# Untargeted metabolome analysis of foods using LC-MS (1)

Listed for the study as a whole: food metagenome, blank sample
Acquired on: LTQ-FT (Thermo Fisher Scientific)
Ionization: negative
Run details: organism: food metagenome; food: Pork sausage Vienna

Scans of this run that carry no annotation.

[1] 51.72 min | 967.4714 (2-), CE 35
1929.0028(82)
1878.7742(38)
1871.3953(78)
949.5089(100)
946.1149(60)
938.9350(62)
931.1722(20)
904.9753(24)
835.1937(54)
683.6100(22)

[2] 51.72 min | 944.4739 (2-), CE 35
930.1024(100)
921.1323(18)
915.1348(40)
905.9465(9)
899.9659(5)
872.0565(8)
856.9322(4)
848.4603(4)

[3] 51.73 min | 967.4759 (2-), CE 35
1550.1542(19)
948.9185(100)
933.7751(37)
923.3203(41)
921.0100(23)
904.8588(17)
879.5877(24)
806.6559(21)
544.9741(21)
438.5322(28)

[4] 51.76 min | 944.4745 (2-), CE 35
929.6662(100)
921.0908(10)
920.4686(12)
915.1459(16)
914.5284(27)
905.9263(8)
899.8018(7)
871.7062(8)
856.8371(9)

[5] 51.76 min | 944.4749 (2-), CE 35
1646.8196(4)
929.4614(100)
920.4962(21)
914.5635(42)
905.7224(8)
899.6135(8)
871.4597(7)
862.6884(4)
856.5080(6)

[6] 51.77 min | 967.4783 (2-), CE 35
1878.8070(100)
1611.3092(23)
1002.3279(32)
949.7728(62)
923.4142(28)
873.4971(49)
861.6729(50)
846.5040(27)
639.9575(30)
542.5156(29)

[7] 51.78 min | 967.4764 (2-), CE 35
1628.5275(25)
1594.7729(13)
949.3720(62)
920.5451(15)
908.8105(18)
870.3810(29)
807.0969(18)
797.4930(100)
406.6210(17)
332.9852(23)

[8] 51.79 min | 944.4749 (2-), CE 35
930.5419(24)
929.9185(100)
921.1202(23)
915.6946(9)
914.9853(37)
906.0051(7)
900.1578(7)
872.0327(8)
857.1497(6)

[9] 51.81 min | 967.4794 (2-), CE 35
949.7159(38)
946.0936(43)
935.8047(71)
923.4597(66)
921.7072(36)
911.8440(52)
842.9868(100)
834.3596(83)
770.0683(38)
473.2947(65)

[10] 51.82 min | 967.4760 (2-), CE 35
1503.0963(37)
949.1611(93)
931.7721(35)
870.7749(95)
848.1448(100)
844.7884(36)
836.5868(74)
792.7330(31)
749.2274(75)
695.1309(48)

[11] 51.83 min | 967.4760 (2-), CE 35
1902.9713(35)
932.0477(69)
924.5298(82)
920.1512(76)
906.1902(54)
853.6691(91)
844.5664(34)
745.7316(31)
604.3474(100)
305.9167(53)

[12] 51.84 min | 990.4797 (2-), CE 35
1969.8215(32)
968.4836(100)
954.2524(53)
946.2693(28)
890.0261(86)
866.1046(27)
854.9072(93)
781.4431(45)
761.8466(61)
648.4001(29)

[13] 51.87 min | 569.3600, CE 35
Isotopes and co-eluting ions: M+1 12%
550.9701(5)
509.4942(88)
508.4517(100)

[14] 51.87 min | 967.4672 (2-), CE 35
949.1196(67)
924.1250(57)
904.2020(85)
877.5743(100)
874.8528(38)
869.8506(98)
848.5949(80)
823.2512(100)
785.4974(43)
773.7511(70)

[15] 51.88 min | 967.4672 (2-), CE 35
949.7453(37)
933.7200(27)
932.3021(100)
928.0004(27)
924.7465(93)
921.9293(79)
904.7376(65)
820.0596(68)
806.0767(61)
527.3611(27)

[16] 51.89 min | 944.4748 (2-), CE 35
931.3887(8)
930.5363(100)
921.4203(16)
915.6307(60)
907.1719(7)
900.5054(9)
872.6448(9)
857.7191(6)
842.4234(7)

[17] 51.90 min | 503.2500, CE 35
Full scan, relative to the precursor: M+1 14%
485.4259(88)
473.3003(100)
468.3217(6)
457.2236(5)
443.4733(4)
261.1807(16)

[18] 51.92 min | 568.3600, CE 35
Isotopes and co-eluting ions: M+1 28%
508.4490(100)

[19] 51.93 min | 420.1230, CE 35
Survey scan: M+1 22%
401.7159(4)
393.1897(10)
392.2412(100)
124.0318(4)

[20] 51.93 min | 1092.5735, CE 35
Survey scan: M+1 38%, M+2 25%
1074.6947(5)
1048.5677(100)
694.5483(4)
580.5455(9)

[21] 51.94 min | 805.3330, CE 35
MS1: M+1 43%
787.1304(29)
761.4271(100)
740.4377(11)
733.2720(11)
717.5298(13)
650.3369(10)
552.2598(18)
535.2832(10)
420.2831(13)
374.3427(10)

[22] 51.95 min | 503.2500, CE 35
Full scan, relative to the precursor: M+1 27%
486.5422(8)
485.3441(95)
473.4109(100)
460.0598(7)
443.3848(7)
261.1992(15)

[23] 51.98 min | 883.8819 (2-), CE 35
1089.3790(9)
1088.5242(12)
874.9149(37)
869.2104(13)
866.1065(100)
859.9666(21)
810.2510(9)
758.9864(25)
758.3519(36)
643.3907(13)

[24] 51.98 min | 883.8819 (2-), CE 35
1088.4775(6)
875.6075(14)
874.9235(46)
869.2656(11)
866.2968(100)
860.2513(13)
809.6481(7)
759.5289(6)
758.5356(26)
643.3676(7)

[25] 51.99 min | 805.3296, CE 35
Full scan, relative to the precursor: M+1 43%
787.3348(45)
764.5068(21)
761.4680(100)
756.7134(15)
717.3910(12)
668.1945(19)
606.4453(15)
596.3782(46)
552.3942(37)
463.2823(15)

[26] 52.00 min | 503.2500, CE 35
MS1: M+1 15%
485.4190(100)
484.7900(4)
473.3618(84)
468.2731(7)
467.0649(14)
459.8385(11)
457.0746(17)
439.1935(4)
261.1697(15)

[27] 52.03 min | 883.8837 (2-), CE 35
1088.3848(9)
875.1223(100)
869.8244(10)
869.0842(15)
867.0304(11)
866.2452(95)
860.1909(43)
809.6078(12)
758.7134(39)
643.6107(11)

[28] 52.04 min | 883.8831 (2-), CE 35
1106.3667(7)
1088.3357(11)
875.4536(9)
874.7952(19)
868.9183(6)
866.1031(100)
860.2917(18)
851.2391(7)
809.5405(7)
758.4733(15)

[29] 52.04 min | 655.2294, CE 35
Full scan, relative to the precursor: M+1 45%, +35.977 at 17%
638.7144(5)
637.0839(10)
515.2844(100)
492.2972(40)
352.2596(18)

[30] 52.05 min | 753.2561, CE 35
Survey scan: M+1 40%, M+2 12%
739.2149(17)
735.1744(32)
709.2535(36)
624.4667(20)
562.0778(16)
503.1699(14)
480.3395(100)
436.2930(43)
356.4180(12)
285.0662(19)

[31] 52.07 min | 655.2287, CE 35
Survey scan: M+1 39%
637.4150(5)
515.3549(100)
492.2803(28)
352.2756(17)

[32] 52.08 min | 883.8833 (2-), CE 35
875.7065(43)
874.9625(100)
869.2845(15)
867.0314(20)
866.1063(91)
860.1384(26)
818.4262(11)
758.8303(42)
700.2768(11)
643.4947(18)

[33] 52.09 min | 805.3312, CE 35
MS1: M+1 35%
787.4331(12)
761.4728(100)
759.0869(14)
611.4221(11)
599.6924(8)
596.2514(45)
578.4534(14)
565.3652(9)
552.4420(40)
358.2203(9)

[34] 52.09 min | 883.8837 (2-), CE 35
1106.1698(9)
1088.3982(6)
874.9684(54)
866.0723(100)
860.0760(21)
837.1088(7)
767.2119(7)
759.0588(15)
758.3186(14)
580.0365(5)

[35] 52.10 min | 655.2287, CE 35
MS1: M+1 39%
637.9547(6)
516.3709(100)
515.3813(29)
501.5090(10)
493.3184(30)
492.3141(19)
353.1880(7)
352.2004(17)
330.2418(4)

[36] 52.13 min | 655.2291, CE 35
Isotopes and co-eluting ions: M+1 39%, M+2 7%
515.3311(100)
492.2163(20)
352.2156(17)

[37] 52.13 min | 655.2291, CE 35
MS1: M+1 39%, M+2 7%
637.6163(4)
516.3355(100)
515.3047(60)
501.3729(5)
500.3354(9)
493.2535(23)
492.2248(21)
477.5244(5)
353.1996(11)
352.0964(6)

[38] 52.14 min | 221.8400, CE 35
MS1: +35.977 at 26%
206.0738(15)
203.8440(100)
189.7861(5)
177.9707(12)
177.0344(7)
159.1897(5)

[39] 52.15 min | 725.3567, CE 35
693.2271(5)
681.6367(5)
627.1685(5)
610.3773(100)
563.3283(9)
515.1963(5)
471.0208(5)
437.3212(18)
419.2527(22)
375.3844(12)

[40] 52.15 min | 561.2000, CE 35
526.0001(21)
524.9819(16)
515.3632(39)
511.1118(15)
509.5098(68)
508.4102(100)
501.2239(54)
494.1302(18)
411.1003(26)
367.1943(17)

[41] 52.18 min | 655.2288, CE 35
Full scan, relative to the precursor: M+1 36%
516.3124(100)
515.3185(56)
493.2990(10)
492.3077(11)
353.1530(10)
352.1755(14)
338.0447(5)

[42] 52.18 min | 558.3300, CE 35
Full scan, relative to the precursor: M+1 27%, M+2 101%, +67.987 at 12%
540.6285(8)
526.0855(7)
514.1614(7)
513.2432(4)
508.4306(100)

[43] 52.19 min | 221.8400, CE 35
206.1352(10)
204.9157(8)
203.8307(100)
193.1647(9)
178.1838(10)
177.1133(10)
175.0171(6)

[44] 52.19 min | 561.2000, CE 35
543.1437(26)
525.1567(32)
510.5659(20)
509.5418(55)
508.5157(100)
499.2748(14)
490.1077(17)
441.3458(14)
411.0956(57)
341.8749(14)

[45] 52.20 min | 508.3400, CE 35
490.3912(18)
478.3297(9)
472.2102(13)
464.3090(56)
283.3004(100)

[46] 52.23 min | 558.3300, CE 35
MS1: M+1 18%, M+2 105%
540.7975(5)
527.5968(9)
521.9567(9)
513.9605(5)
508.4316(100)

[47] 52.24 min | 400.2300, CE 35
383.3065(6)
382.3751(34)
364.1342(12)
356.3733(12)
343.3174(6)
325.2480(100)
307.2689(12)
263.2325(5)
245.2696(4)

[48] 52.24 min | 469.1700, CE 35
451.1126(49)
433.0422(64)
425.2217(76)
423.7934(25)
422.9027(19)
397.4035(17)
334.2385(18)
278.7473(24)
162.9603(100)
148.1390(29)

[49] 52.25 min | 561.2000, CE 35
542.9543(31)
529.3280(13)
524.9823(36)
511.3038(15)
510.4627(23)
509.3831(34)
508.4857(100)
488.5851(15)
411.1223(25)
367.0441(12)

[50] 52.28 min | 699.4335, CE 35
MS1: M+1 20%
681.2744(8)
680.4759(7)
666.2742(6)
663.0654(15)
653.5170(100)
635.8610(5)
588.1749(12)
533.3276(5)
448.6935(6)
349.1715(6)

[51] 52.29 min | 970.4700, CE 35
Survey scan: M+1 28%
953.0139(9)
952.3677(100)
934.3898(39)
888.9742(18)
883.9042(5)
778.4721(48)
681.7557(24)
680.8106(6)
663.4990(23)
583.7131(11)

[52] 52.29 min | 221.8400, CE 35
206.2073(4)
203.9285(100)
178.1095(9)
176.9955(24)
130.8954(5)

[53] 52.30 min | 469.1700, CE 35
425.1838(100)
411.2878(20)
409.1660(74)
407.1979(24)
387.1128(19)
374.9955(28)
351.0323(20)
298.0399(21)
163.1322(93)
151.0870(20)

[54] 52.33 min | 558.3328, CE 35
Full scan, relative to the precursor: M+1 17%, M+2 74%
515.1489(7)
508.4496(100)
485.8190(5)

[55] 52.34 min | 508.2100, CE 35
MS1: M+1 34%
490.1789(13)
478.4243(9)
472.0546(14)
464.3099(100)
461.9086(5)
446.0741(6)
404.4496(8)
345.2629(7)
297.2260(6)
283.2939(83)

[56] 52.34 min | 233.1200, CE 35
215.0614(100)

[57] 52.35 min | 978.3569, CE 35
960.8117(100)
956.8774(41)
956.0287(15)
941.8723(17)
932.4127(20)
920.5742(51)
879.8736(41)
845.5068(14)
646.3121(20)
306.2401(19)

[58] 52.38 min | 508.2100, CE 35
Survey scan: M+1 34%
490.3443(16)
478.3420(22)
464.3493(100)
446.0318(5)
404.3781(9)
384.2517(8)
283.2893(80)

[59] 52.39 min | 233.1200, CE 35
215.0679(100)

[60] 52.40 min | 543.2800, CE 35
525.1843(42)
508.1442(23)
506.5889(17)
503.4005(18)
498.2720(32)
496.9231(100)
489.0790(15)
452.2726(31)
310.2464(14)
185.0473(13)

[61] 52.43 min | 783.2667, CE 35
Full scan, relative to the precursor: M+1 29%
764.7855(47)
751.4775(60)
739.7388(68)
737.3328(77)
693.2883(100)
651.1592(57)
619.3696(61)
559.1938(44)
469.8134(39)
442.9999(37)

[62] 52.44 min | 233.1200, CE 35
215.0830(100)

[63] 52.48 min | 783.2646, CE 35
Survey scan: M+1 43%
765.2068(70)
746.9213(95)
739.1956(35)
733.1767(41)
706.8063(80)
701.4611(100)
653.6840(65)
649.1908(29)
565.3492(41)
559.2029(46)

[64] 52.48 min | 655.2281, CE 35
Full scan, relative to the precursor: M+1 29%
636.9212(5)
565.1178(7)
515.3404(100)
492.3042(5)
352.2664(21)

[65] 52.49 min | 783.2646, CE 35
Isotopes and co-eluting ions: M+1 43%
765.5773(93)
740.0984(83)
725.7531(100)
707.1868(59)
694.5556(82)
687.1966(75)
666.3978(65)
568.9512(61)
522.1803(87)
306.6933(87)

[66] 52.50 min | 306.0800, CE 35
288.2350(79)
272.0875(100)
269.0439(6)
254.0587(82)
210.0898(12)
179.0721(12)
177.0096(7)
160.0250(6)
142.9748(8)
128.0139(6)

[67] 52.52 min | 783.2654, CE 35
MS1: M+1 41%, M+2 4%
764.4632(53)
747.2553(48)
739.4063(100)
686.0406(43)
671.3586(28)
610.9337(31)
586.5043(37)
511.4401(32)
507.7158(61)
476.3918(43)

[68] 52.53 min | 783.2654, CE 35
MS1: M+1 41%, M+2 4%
747.9124(96)
746.2090(58)
739.7789(50)
679.2606(55)
620.4591(76)
611.0631(96)
604.2124(68)
559.6428(100)
336.1762(82)
306.1904(72)

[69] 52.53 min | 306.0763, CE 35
288.0848(81)
287.2703(17)
272.0850(100)
261.8209(7)
254.0121(88)
179.0916(10)
177.0841(13)
160.0685(20)
142.9438(14)
128.0118(7)

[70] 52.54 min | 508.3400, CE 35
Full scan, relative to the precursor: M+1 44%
478.4724(6)
472.1301(13)
464.3215(20)
462.3020(6)
425.0266(5)
283.3426(100)

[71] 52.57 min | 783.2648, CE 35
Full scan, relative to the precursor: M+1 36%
775.1862(55)
761.0027(89)
751.2904(88)
741.2344(90)
740.3353(43)
721.6496(100)
677.3121(41)
457.2172(43)
447.9694(41)
417.3741(56)

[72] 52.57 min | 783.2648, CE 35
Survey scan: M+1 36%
767.2842(65)
762.1675(41)
741.5690(43)
720.7787(42)
717.1981(50)
707.3007(100)
697.4669(64)
598.3024(49)
570.3198(45)
468.0435(60)

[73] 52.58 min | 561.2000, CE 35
543.2919(18)
542.6266(15)
524.8694(19)
517.2216(26)
514.6226(21)
509.3570(62)
508.4459(100)
502.8920(11)
455.5104(8)
367.0259(9)

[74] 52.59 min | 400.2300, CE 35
382.2488(57)
365.1584(8)
364.2122(47)
356.3308(13)
343.3916(4)
338.3477(29)
328.2252(6)
325.2403(100)
320.0836(8)

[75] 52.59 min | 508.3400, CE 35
478.4576(40)
474.2224(21)
472.1831(48)
470.1480(48)
464.2219(96)
462.1411(100)
432.8178(18)
347.2646(16)
301.7357(18)
281.2653(39)

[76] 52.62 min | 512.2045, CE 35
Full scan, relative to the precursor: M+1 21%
480.3191(15)
476.0369(10)
375.2723(62)
373.2266(100)

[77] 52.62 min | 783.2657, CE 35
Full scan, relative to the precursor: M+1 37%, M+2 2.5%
762.6316(100)
747.0661(42)
707.6253(26)
697.3066(26)
695.2629(43)
591.4113(99)
523.8391(33)
439.5118(32)
427.9468(24)
327.1045(25)

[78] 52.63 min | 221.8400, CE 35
206.0608(13)
203.9546(100)
203.2513(28)
194.2351(5)
193.0360(5)
189.0130(5)
178.8654(8)
177.9043(13)
177.0185(29)
135.9366(6)

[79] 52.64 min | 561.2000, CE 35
542.8065(42)
525.6826(15)
524.6442(49)
518.3882(14)
517.0686(16)
515.1522(33)
510.4370(14)
509.5158(88)
508.3649(100)
492.6760(17)

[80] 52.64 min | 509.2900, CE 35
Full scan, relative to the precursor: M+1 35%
490.8315(5)
465.1563(17)
463.0400(13)
284.3196(38)
283.2698(100)

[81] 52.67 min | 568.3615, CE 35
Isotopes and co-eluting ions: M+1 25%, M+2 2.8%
509.4859(80)
508.4001(100)

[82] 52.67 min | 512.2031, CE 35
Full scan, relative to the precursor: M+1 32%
493.9806(4)
480.2479(28)
476.1114(4)
436.2891(5)
375.2476(57)
373.1792(100)
359.3575(4)
329.1041(5)
285.1995(4)

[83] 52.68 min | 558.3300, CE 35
541.2109(4)
508.4223(100)

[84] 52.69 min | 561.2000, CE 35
543.4157(42)
542.7787(16)
525.1429(22)
515.3005(24)
509.7766(40)
508.4201(100)
473.1428(21)
464.9252(20)
399.3538(27)
229.1422(16)

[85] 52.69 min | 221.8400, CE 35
205.9363(8)
204.9093(4)
203.8265(100)
193.1226(8)
185.0074(4)
178.0070(13)
177.0602(14)
164.1940(4)

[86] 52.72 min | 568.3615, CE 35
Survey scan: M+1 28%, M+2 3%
509.4721(46)
508.3956(100)

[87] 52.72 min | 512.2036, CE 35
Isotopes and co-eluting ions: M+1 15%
480.2283(15)
476.2418(6)
436.4174(6)
425.2662(5)
375.3018(49)
373.2059(100)
358.9688(4)

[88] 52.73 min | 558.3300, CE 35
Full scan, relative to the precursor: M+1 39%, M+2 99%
540.9843(6)
508.4467(100)
306.2929(7)

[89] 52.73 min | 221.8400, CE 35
206.0253(12)
204.9237(7)
203.8894(100)
203.1645(14)
177.1166(41)
150.9548(6)
139.0317(7)

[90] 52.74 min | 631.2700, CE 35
613.3439(11)
523.2861(5)
479.2318(100)

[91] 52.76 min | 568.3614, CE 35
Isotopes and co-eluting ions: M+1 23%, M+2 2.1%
509.4612(72)
508.3920(100)

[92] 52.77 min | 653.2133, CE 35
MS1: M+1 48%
609.4443(4)
606.7177(4)
543.2069(7)
529.4801(7)
517.1844(15)
503.3072(11)
490.2500(10)
474.3046(10)
326.1877(100)
311.2628(6)

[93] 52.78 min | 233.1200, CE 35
217.2023(4)
215.1152(100)

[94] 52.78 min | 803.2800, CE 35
759.2528(48)
731.2182(43)
727.2135(24)
704.8489(19)
699.2667(100)
681.3060(32)
669.9251(26)
583.3774(31)
581.5753(19)
530.3020(27)

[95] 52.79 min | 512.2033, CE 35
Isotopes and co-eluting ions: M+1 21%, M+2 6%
494.7846(21)
481.4041(24)
477.2518(32)
428.8303(7)
376.1548(53)
375.3069(31)
374.2372(100)
373.3348(48)
360.2671(14)
330.2405(7)

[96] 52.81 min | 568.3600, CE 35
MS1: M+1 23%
508.3965(100)

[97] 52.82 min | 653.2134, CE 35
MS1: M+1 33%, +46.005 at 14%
517.3519(8)
490.3346(15)
474.3448(4)
326.1281(100)

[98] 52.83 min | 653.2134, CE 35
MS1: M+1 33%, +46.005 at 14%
636.7610(7)
519.2751(100)
515.2340(10)
505.3469(15)
504.4628(9)
493.3035(9)
492.3481(83)
489.4373(5)
328.2632(9)
327.2188(15)

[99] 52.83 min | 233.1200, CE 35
215.0917(100)

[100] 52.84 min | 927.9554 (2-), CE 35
1387.7744(49)
1386.6823(43)
977.6035(19)
912.8942(58)
909.6159(44)
904.5766(39)
903.6698(100)
860.3055(20)
746.1852(16)
692.9443(27)

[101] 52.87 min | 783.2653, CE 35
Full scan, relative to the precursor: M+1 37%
765.3262(77)
760.0950(46)
739.3124(100)
737.2083(30)
694.5499(26)
687.1185(21)
653.2728(21)
613.2634(26)
358.3481(36)
306.1627(76)

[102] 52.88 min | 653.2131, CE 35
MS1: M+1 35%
517.1945(11)
503.1613(9)
474.1599(9)
326.2264(100)
311.0776(6)

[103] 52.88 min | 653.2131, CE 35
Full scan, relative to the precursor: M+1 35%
520.0645(9)
519.2434(100)
515.2343(8)
505.1321(12)
492.2823(100)
479.3673(7)
476.1419(17)
328.2121(7)
327.2252(15)
313.1819(7)

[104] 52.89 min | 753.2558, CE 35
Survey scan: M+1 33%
735.5118(8)
734.7715(6)
709.3708(50)
664.8170(12)
657.3278(7)
648.9579(9)
624.2230(14)
580.2908(9)
480.1791(100)
436.3254(8)

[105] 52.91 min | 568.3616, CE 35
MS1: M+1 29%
508.4000(100)

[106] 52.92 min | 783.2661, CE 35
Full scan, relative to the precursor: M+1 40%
768.6473(44)
765.0475(65)
753.4006(39)
747.2251(67)
745.4019(34)
739.2919(48)
736.8418(52)
632.4299(50)
564.2512(44)
306.2204(100)

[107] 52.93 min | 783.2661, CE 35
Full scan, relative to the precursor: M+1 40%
770.6686(46)
740.3348(39)
737.7535(61)
724.6138(79)
719.6197(100)
685.8280(34)
668.1158(49)
437.3096(83)
354.3879(53)
318.2699(53)

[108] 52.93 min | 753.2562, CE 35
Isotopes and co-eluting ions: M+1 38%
735.4205(16)
709.4073(52)
706.9304(8)
660.2673(9)
624.2665(18)
580.3911(10)
480.2390(100)
436.1680(8)
272.1853(10)
253.9966(10)

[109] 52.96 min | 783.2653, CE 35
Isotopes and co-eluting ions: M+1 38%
765.4780(54)
746.9378(82)
745.2123(27)
739.5103(24)
738.8428(63)
697.2612(30)
695.8600(34)
556.6850(24)
488.2328(31)
306.1262(100)

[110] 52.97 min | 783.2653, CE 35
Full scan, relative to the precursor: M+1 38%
766.3101(59)
765.2945(69)
761.4312(64)
739.9650(63)
683.2156(47)
608.8332(39)
531.6973(48)
518.0961(47)
346.3045(100)
306.1006(49)

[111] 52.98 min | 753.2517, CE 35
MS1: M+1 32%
735.2098(14)
709.5067(11)
706.9562(9)
690.9771(5)
640.8892(5)
624.3489(8)
549.0726(7)
480.3215(100)
436.3446(8)
253.3177(10)

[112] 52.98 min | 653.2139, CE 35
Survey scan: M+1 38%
624.9588(9)
618.0242(8)
519.3197(16)
518.1979(22)
504.3443(13)
492.3893(20)
491.3558(14)
475.2573(8)
327.2143(100)
326.1859(100)

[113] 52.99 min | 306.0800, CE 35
288.1534(95)
272.0911(100)
262.1281(4)
254.0729(68)
210.0064(7)
178.9684(9)
177.0744(10)
160.0990(5)
142.8901(7)
128.0787(7)

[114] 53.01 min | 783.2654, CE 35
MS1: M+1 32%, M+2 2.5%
774.9468(52)
768.6583(100)
748.1465(86)
747.0823(91)
739.9156(77)
737.8517(75)
722.7156(44)
654.2378(47)
479.4966(65)
254.9427(44)

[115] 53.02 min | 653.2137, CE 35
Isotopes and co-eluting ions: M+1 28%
518.2187(12)
517.3227(15)
504.0463(6)
490.2845(9)
478.1648(7)
477.3228(7)
475.2546(8)
327.2465(74)
326.1586(100)
311.2747(7)

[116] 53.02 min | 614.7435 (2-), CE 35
571.2768(100)
319.1582(12)
239.1930(7)

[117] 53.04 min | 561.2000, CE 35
543.1182(24)
525.2025(13)
514.9879(35)
510.4988(11)
509.5856(31)
508.3864(100)
489.3178(10)
425.4123(14)
423.0775(19)
415.2884(11)

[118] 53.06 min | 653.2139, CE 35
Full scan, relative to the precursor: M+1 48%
618.0466(7)
608.1413(17)
518.2296(15)
517.2852(15)
503.3168(7)
490.1762(8)
327.2470(58)
326.1267(100)
297.1365(10)
216.0233(7)
